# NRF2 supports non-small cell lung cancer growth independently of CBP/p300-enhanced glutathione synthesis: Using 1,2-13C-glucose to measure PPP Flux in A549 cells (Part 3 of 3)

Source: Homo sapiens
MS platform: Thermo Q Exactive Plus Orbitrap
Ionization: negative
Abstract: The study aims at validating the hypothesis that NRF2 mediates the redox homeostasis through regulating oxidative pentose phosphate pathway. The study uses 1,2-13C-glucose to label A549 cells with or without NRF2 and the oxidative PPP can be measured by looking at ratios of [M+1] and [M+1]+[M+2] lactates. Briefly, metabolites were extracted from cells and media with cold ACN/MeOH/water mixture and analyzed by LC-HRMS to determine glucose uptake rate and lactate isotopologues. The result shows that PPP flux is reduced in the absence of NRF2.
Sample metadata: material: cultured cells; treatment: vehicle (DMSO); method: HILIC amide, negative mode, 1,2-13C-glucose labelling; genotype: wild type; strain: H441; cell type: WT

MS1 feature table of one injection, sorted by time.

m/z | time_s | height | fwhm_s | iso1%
84.950 | 449 | 1.4e6 | 7 | -
135.020 | 449 | 5.6e5 | 6 | -
129.055 | 451 | 4.9e5 | 15 | -
82.953 | 452 | 4.1e6 | 3 | -
89.023 | 452 | 2.1e6 | 2 | -
133.013 | 452 | 4.7e6 | 8 | -
88.039 | 452 | 1.6e6 | 15 | -
134.046 | 453 | 2.1e6 | 12 | -
89.023 | 453 | 2.2e6 | 2 | -
119.034 | 453 | 4.8e5 | 2 | -
119.016 | 454 | 9.5e5 | 4 | 5
89.023 | 455 | 2.2e6 | 3 | -
61.017 | 456 | 5.1e6 | 2 | -
82.953 | 457 | 4.2e6 | 3 | -
130.086 | 458 | 8.6e5 | 9 | -
130.086 | 459 | 9.0e5 | 5 | -
89.023 | 460 | 2.2e6 | 9 | -
116.927 | 460 | 4.9e6 | 28 | -
82.953 | 460 | 4.2e6 | 3 | -
134.046 | 460 | 2.1e6 | 5 | -
123.901 | 460 | 5.7e5 | 149 | -
96.968 | 461 | 2.0e6 | 47 | -
61.987 | 461 | 5.1e6 | 2 | -
115.003 | 464 | 5.5e5 | 33 | -
157.086 | 464 | 4.3e5 | 185 | -
117.018 | 465 | 3.6e5 | 80 | -
61.987 | 465 | 5.0e6 | 5 | -
82.953 | 465 | 4.0e6 | 2 | -
119.034 | 466 | 5.2e5 | 2 | -
134.046 | 466 | 2.1e6 | 24 | -
130.086 | 466 | 8.8e5 | 5 | -
135.020 | 466 | 6.4e5 | 22 | -
119.016 | 467 | 9.8e5 | 5 | -
111.019 | 468 | 9.1e5 | 24 | -
61.987 | 468 | 4.7e6 | 1 | -
119.034 | 468 | 4.8e5 | 3 | -
84.950 | 469 | 1.6e6 | 19 | -
61.017 | 469 | 5.0e6 | 2 | -
61.987 | 469 | 4.7e6 | 1 | -
82.953 | 470 | 4.0e6 | 1 | -
168.989 | 470 | 2.8e6 | 103 | -
82.953 | 471 | 4.0e6 | 3 | -
119.034 | 471 | 4.7e5 | 2 | -
61.987 | 471 | 4.7e6 | 5 | -
135.020 | 472 | 6.6e5 | 14 | -
119.016 | 473 | 9.0e5 | 2 | -
119.034 | 473 | 5.0e5 | 2 | -
84.950 | 473 | 1.4e6 | 10 | -
147.011 | 474 | 3.2e5 | 284 | -
119.034 | 474 | 4.7e5 | 1 | -
130.086 | 475 | 8.4e5 | 6 | -
129.055 | 475 | 4.0e5 | 2 | -
119.034 | 476 | 4.6e5 | 1 | -
88.039 | 476 | 1.6e6 | 9 | -
61.987 | 476 | 4.7e6 | 2 | -
61.017 | 476 | 5.0e6 | 4 | -
119.034 | 477 | 4.9e5 | 4 | -
82.953 | 479 | 4.1e6 | 2 | -
89.023 | 479 | 2.2e6 | 10 | -
130.086 | 480 | 8.0e5 | 5 | -
142.019 | 480 | 7.1e5 | 7 | -
82.953 | 482 | 4.0e6 | 3 | -
88.039 | 483 | 1.5e6 | 56 | -
119.034 | 483 | 4.9e5 | 4 | -
119.016 | 484 | 9.0e5 | 3 | -
129.055 | 484 | 4.7e5 | 8 | -
82.953 | 485 | 4.1e6 | 3 | -
133.013 | 485 | 4.8e6 | 12 | -
119.034 | 485 | 4.7e5 | 3 | -
218.006 | 486 | 4.2e5 | 297 | -
112.984 | 487 | 4.7e5 | 51 | -
142.019 | 487 | 6.7e5 | 7 | -
134.046 | 488 | 2.0e6 | 32 | -
130.086 | 488 | 7.3e5 | 4 | -
202.987 | 488 | 5.0e5 | 293 | -
135.029 | 488 | 4.1e5 | 197 | -
119.034 | 489 | 4.6e5 | 3 | -
61.987 | 489 | 4.6e6 | 2 | -
82.953 | 489 | 4.0e6 | 2 | -
119.034 | 490 | 5.3e5 | 1 | -
61.987 | 490 | 4.5e6 | 4 | -
119.016 | 490 | 8.9e5 | 6 | -
82.953 | 490 | 4.0e6 | 4 | -
89.023 | 490 | 2.2e6 | 29 | -
119.034 | 491 | 4.7e5 | 5 | -
116.927 | 492 | 3.7e6 | 2 | -
119.016 | 495 | 8.8e5 | 15 | -
61.017 | 496 | 5.0e6 | 1 | -
61.987 | 496 | 4.3e6 | 4 | -
111.019 | 496 | 8.6e5 | 10 | -
119.034 | 497 | 5.0e5 | 7 | -
82.953 | 498 | 4.1e6 | 2 | -
130.086 | 498 | 7.2e5 | 19 | 10
84.950 | 499 | 1.5e6 | 29 | -
82.953 | 500 | 4.1e6 | 2 | -
116.927 | 501 | 3.7e6 | 10 | -
114.055 | 501 | 1.4e6 | 21 | -
61.987 | 503 | 4.3e6 | 3 | -
116.927 | 504 | 3.6e6 | 2 | -
82.953 | 505 | 4.1e6 | 3 | -
119.016 | 506 | 8.2e5 | 2 | -
61.017 | 506 | 4.8e6 | 2 | -
119.034 | 506 | 4.9e5 | 4 | -
115.003 | 506 | 5.6e5 | 51 | -
82.953 | 508 | 4.2e6 | 3 | -
61.987 | 509 | 4.4e6 | 2 | -
116.927 | 510 | 3.8e6 | 40 | -
82.953 | 510 | 4.1e6 | 3 | -
119.034 | 511 | 5.1e5 | 4 | -
119.016 | 511 | 8.8e5 | 6 | -
61.987 | 511 | 4.3e6 | 2 | -
84.950 | 511 | 1.6e6 | 3 | -
82.953 | 513 | 4.1e6 | 1 | -
89.023 | 513 | 2.2e6 | 8 | -
129.055 | 513 | 4.7e5 | 41 | -
61.987 | 513 | 4.3e6 | 3 | -
82.953 | 514 | 4.0e6 | 2 | -
135.020 | 515 | 6.6e5 | 35 | -
272.883 | 515 | 3.3e5 | 119 | -
82.953 | 515 | 4.2e6 | 3 | -
119.034 | 515 | 5.3e5 | 5 | -
130.086 | 516 | 6.2e5 | 5 | -
119.016 | 516 | 8.8e5 | 4 | -
119.016 | 519 | 7.6e5 | 2 | -
61.987 | 519 | 4.1e6 | 2 | -
142.019 | 519 | 7.5e5 | 50 | -
119.016 | 520 | 8.8e5 | 3 | -
121.028 | 520 | 5.7e5 | 59 | -
96.968 | 521 | 1.7e6 | 55 | -
82.953 | 521 | 4.1e6 | 3 | -
119.034 | 521 | 5.1e5 | 4 | -
61.017 | 521 | 4.9e6 | 2 | -
84.950 | 522 | 1.6e6 | 14 | -
119.016 | 523 | 8.6e5 | 2 | -
114.055 | 524 | 1.3e6 | 61 | -
82.953 | 524 | 4.2e6 | 2 | -
61.987 | 524 | 4.1e6 | 2 | -
82.953 | 526 | 4.1e6 | 3 | -
119.016 | 526 | 8.5e5 | 3 | -
89.023 | 527 | 2.2e6 | 4 | -
119.034 | 527 | 5.1e5 | 4 | -
115.003 | 528 | 5.8e5 | 17 | -
61.987 | 528 | 4.2e6 | 5 | -
91.030 | 528 | 1.1e6 | 4 | -
130.086 | 528 | 6.0e5 | 12 | -
157.086 | 528 | 4.0e5 | 69 | -
119.016 | 529 | 8.2e5 | 4 | -
119.034 | 529 | 4.8e5 | 2 | -
82.953 | 530 | 4.2e6 | 1 | -
61.017 | 531 | 4.9e6 | 2 | -
119.034 | 532 | 4.4e5 | 2 | -
61.987 | 533 | 4.1e6 | 9 | -
91.030 | 533 | 1.0e6 | 5 | -
130.086 | 533 | 6.2e5 | 4 | -
89.023 | 533 | 2.2e6 | 6 | -
119.034 | 533 | 5.4e5 | 3 | 6
129.055 | 533 | 4.8e5 | 8 | -
119.016 | 534 | 8.6e5 | 3 | -
82.953 | 534 | 4.3e6 | 5 | -
119.016 | 535 | 8.5e5 | 2 | -
89.023 | 535 | 2.1e6 | 2 | -
61.017 | 536 | 5.2e6 | 2 | -
119.034 | 536 | 4.9e5 | 2 | -
89.023 | 537 | 2.1e6 | 1 | -
119.034 | 538 | 4.7e5 | 2 | -
61.017 | 538 | 5.1e6 | 2 | -
89.023 | 539 | 2.2e6 | 4 | -
82.953 | 540 | 4.3e6 | 3 | -
119.034 | 540 | 5.3e5 | 2 | -
129.055 | 541 | 4.6e5 | 5 | -
112.984 | 541 | 4.1e5 | 24 | -
119.034 | 541 | 5.0e5 | 2 | -
84.950 | 542 | 1.5e6 | 21 | -
89.023 | 542 | 2.2e6 | 4 | -
82.953 | 543 | 4.4e6 | 2 | -
61.987 | 543 | 4.0e6 | 3 | -
119.034 | 543 | 4.5e5 | 2 | -
82.953 | 544 | 4.2e6 | 2 | -
88.039 | 545 | 1.3e6 | 38 | -
119.016 | 545 | 8.3e5 | 1 | -
119.034 | 546 | 4.7e5 | 2 | -
82.953 | 546 | 4.3e6 | 2 | -
119.016 | 546 | 8.7e5 | 1 | 6
91.030 | 548 | 1.1e6 | 11 | -
119.016 | 548 | 8.2e5 | 3 | -
61.987 | 549 | 4.2e6 | 4 | -
116.927 | 550 | 3.1e6 | 15 | -
119.016 | 552 | 8.8e5 | 5 | -
130.086 | 553 | 5.6e5 | 109 | -
119.034 | 553 | 5.4e5 | 8 | -
121.028 | 554 | 5.1e5 | 7 | -
111.019 | 554 | 9.9e5 | 69 | -
61.987 | 554 | 3.9e6 | 2 | -
135.020 | 556 | 7.3e5 | 111 | -
82.953 | 556 | 4.2e6 | 2 | -
119.034 | 556 | 5.1e5 | 2 | -
89.023 | 557 | 2.2e6 | 5 | -
179.037 | 557 | 4.1e5 | 35 | -
142.019 | 557 | 6.6e5 | 5 | -
129.055 | 557 | 4.7e5 | 17 | -
